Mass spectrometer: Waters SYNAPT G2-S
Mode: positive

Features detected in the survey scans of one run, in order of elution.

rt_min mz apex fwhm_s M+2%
6.43 253.195 2.5e4 17 -
6.43 271.206 2.4e4 17 -
6.43 121.102 1.7e4 25 -
6.43 370.259 1.7e4 29 -
6.43 412.284 1.6e4 29 -
6.43 199.022 1.6e4 25 -
6.43 505.240 1.5e4 29 -
6.43 149.097 1.4e4 25 -
6.43 237.110 8.9e3 17 -
6.43 189.089 8.2e3 17 -
6.43 489.175 7.5e3 21 -
6.43 133.102 7.1e3 63 -
6.43 319.153 7.0e3 21 -
6.43 145.102 5.6e3 87 -
6.43 511.157 5.3e3 34 -
6.43 351.141 5.1e3 25 -
6.43 261.148 4.9e3 41 -
6.43 354.228 4.7e3 42 -
6.43 239.164 4.3e3 42 -
6.43 165.091 4.2e3 24 -
6.43 105.070 4.0e3 78 -
6.43 335.147 3.6e3 17 -
6.49 201.055 2.8e4 16 -
6.49 327.143 1.4e4 16 -
6.49 130.050 9.4e3 21 -
6.49 123.117 8.1e3 16 -
6.49 297.167 6.9e3 41 -
6.49 275.126 5.0e3 21 -
6.49 277.142 4.7e3 38 -
6.49 305.173 3.5e3 25 -
6.57 336.217 7.5e4 21 -
6.57 287.201 6.4e4 21 -
6.57 367.136 6.3e4 12 -
6.57 413.178 5.0e4 17 -
6.57 491.191 2.6e4 17 -
6.57 513.173 2.2e4 29 -
6.57 293.136 1.8e4 17 -
6.57 549.266 1.3e4 21 -
6.57 337.163 1.1e4 17 -
6.57 427.194 1.0e4 25 -
6.57 473.180 1.0e4 50 -
6.57 435.199 8.9e3 34 -
6.57 353.157 8.7e3 17 -
6.57 269.190 8.6e3 29 -
6.57 191.106 7.9e3 17 -
6.57 279.157 6.9e3 45 -
6.57 161.133 6.2e3 75 -
6.57 321.168 6.2e3 58 -
6.57 291.120 6.1e3 34 -
6.57 509.272 6.0e3 17 -
6.57 349.199 5.5e3 25 -
6.57 135.117 5.3e3 58 -
6.57 483.219 4.8e3 71 -
6.57 433.185 4.4e3 24 -
6.57 384.274 4.0e3 45 -
6.57 393.224 3.8e3 61 -
6.57 351.215 3.8e3 70 -
6.57 481.204 3.7e3 36 -
6.63 303.236 1.5e5 12 -
6.63 356.243 1.3e5 17 -
6.63 330.227 3.6e4 21 -
6.63 529.261 1.1e4 21 -
6.63 425.178 1.0e4 13 -
6.63 400.269 8.3e3 21 -
6.63 490.206 8.3e3 34 -
6.63 277.216 5.5e3 29 -
6.63 273.111 5.4e3 33 -
6.63 249.147 4.9e3 29 -
6.63 367.209 4.1e3 34 -
6.63 177.092 3.9e3 24 -
6.63 231.139 3.6e3 22 -
6.71 451.193 2.8e4 17 -
6.71 127.112 2.1e4 13 -
6.71 339.177 8.3e3 21 -
6.71 511.250 8.2e3 50 -
6.71 500.196 5.9e3 13 -
6.71 233.117 5.1e3 21 -
6.71 263.163 5.0e3 63 -
6.71 245.153 4.3e3 34 -
6.71 111.118 3.8e3 21 -
6.77 314.233 4.2e5 17 -
6.77 459.220 3.0e4 21 -
6.77 295.152 2.3e4 17 -
6.77 255.159 1.6e4 17 -
6.77 439.193 1.2e4 37 -
6.77 326.232 1.1e4 16 -
6.77 437.178 8.9e3 41 -
6.77 344.243 7.5e3 22 -
6.77 453.210 6.5e3 41 -
6.77 221.154 6.1e3 54 -
6.77 355.263 6.0e3 21 -
6.77 109.102 6.0e3 41 -
6.77 204.087 5.3e3 17 -
6.77 138.055 3.9e3 22 -
6.77 539.281 3.9e3 41 -
6.85 533.271 2.7e4 16 -
6.85 495.163 1.1e4 16 -
6.85 281.226 9.3e3 32 -
6.85 391.135 8.6e3 16 -
6.85 351.177 4.1e3 21 -
6.85 235.169 4.0e3 36 -
6.91 358.258 2.1e5 17 -
6.91 357.279 2.2e4 20 -
6.91 237.148 1.9e4 17 -
6.91 487.229 9.0e3 21 -
6.91 319.190 7.8e3 17 -
6.91 257.156 7.7e3 17 -
6.91 535.249 6.8e3 21 -
6.91 353.193 6.1e3 17 -
6.91 219.174 5.1e3 17 -
6.91 147.117 4.1e3 66 -
6.91 363.178 4.1e3 41 -
6.91 175.148 4.0e3 53 -
6.97 257.226 5.5e4 12 -
6.97 535.286 4.3e4 20 -
6.97 441.208 3.7e4 16 -
6.97 414.299 1.3e4 20 -
6.97 283.241 9.6e3 20 -
6.97 323.183 8.0e3 53 -
6.97 189.164 6.7e3 33 -
6.97 485.235 6.0e3 24 -
6.97 265.178 5.5e3 29 -
6.97 207.174 5.4e3 29 -
6.97 317.174 5.1e3 20 -
6.97 355.209 4.7e3 24 -
6.97 521.270 4.2e3 20 -
6.97 432.310 3.8e3 20 -
6.97 465.209 3.5e3 32 -
7.05 209.117 2.6e5 13 -
7.05 340.248 3.1e4 17 -
7.05 251.128 2.0e4 13 -
7.05 415.193 1.6e4 24 -
7.05 369.151 1.4e4 16 -
7.05 261.109 1.0e4 17 -
7.05 365.194 5.9e3 66 -
7.11 255.211 7.5e4 17 -
7.11 431.242 6.9e4 17 -
7.11 489.245 4.9e4 20 -
7.11 328.248 4.8e4 17 -
7.11 273.221 2.2e4 17 -
7.11 341.249 1.7e4 13 -
7.11 413.178 1.2e4 17 -
7.11 437.214 1.1e4 37 -
7.11 479.224 6.4e3 17 -
7.11 300.160 5.9e3 25 -
7.11 199.149 5.1e3 25 -
7.11 449.252 4.6e3 17 -
7.11 173.133 3.6e3 82 -
7.19 299.236 1.6e4 32 -
7.19 259.171 5.3e3 17 -
7.19 469.239 4.1e3 37 -
7.19 525.302 3.6e3 17 -
7.25 343.266 5.5e3 15 -
7.33 342.263 1.1e4 15 -
7.33 491.260 7.3e3 15 -
7.33 403.208 4.2e3 20 -
7.39 513.266 1.7e4 20 -
7.39 279.231 7.2e3 20 -
7.45 485.267 4.5e3 12 -
7.45 391.209 4.3e3 28 -
7.45 351.216 4.2e3 15 -
7.53 288.290 1.5e5 12 -
7.53 381.190 9.4e3 20 -
7.53 416.315 8.9e3 15 -
7.53 495.256 8.0e3 25 -
7.58 419.203 1.4e4 16 -
7.58 379.211 1.0e4 16 -
7.58 365.231 4.6e3 21 -
7.66 405.188 1.2e4 25 -
7.66 365.196 9.5e3 20 -
7.66 347.185 8.9e3 16 -
7.66 347.221 6.3e3 16 -
7.66 287.201 6.0e3 16 -
7.66 405.224 4.1e3 16 -
7.72 209.118 1.6e5 25 -
7.72 251.128 7.5e3 16 -
7.80 517.275 5.0e3 15 -
7.80 395.205 4.2e3 16 -
7.99 316.321 1.6e4 16 -
8.19 139.988 6.4e3 129 -
8.26 359.240 2.9e4 12 -
8.32 241.178 8.3e3 33 -
8.32 332.331 5.7e3 12 -
8.46 237.149 4.2e3 28 -
8.46 100.957 3.8e3 117 -
8.73 365.136 4.6e4 15 -
8.73 381.110 6.0e3 15 -
8.79 335.125 1.1e5 12 -
8.79 351.099 4.9e4 12 -
8.79 421.232 1.6e4 24 -
8.79 313.235 1.1e4 16 -
8.79 269.209 8.1e3 16 -
8.92 301.141 3.6e4 13 -
9.12 283.224 1.0e4 23 -
9.12 327.251 4.2e3 16 -
9.20 350.266 1.2e4 12 -
9.20 375.250 1.0e4 15 -
9.20 331.224 7.6e3 15 -
9.20 419.276 7.2e3 15 -
9.20 282.279 5.2e3 12 -
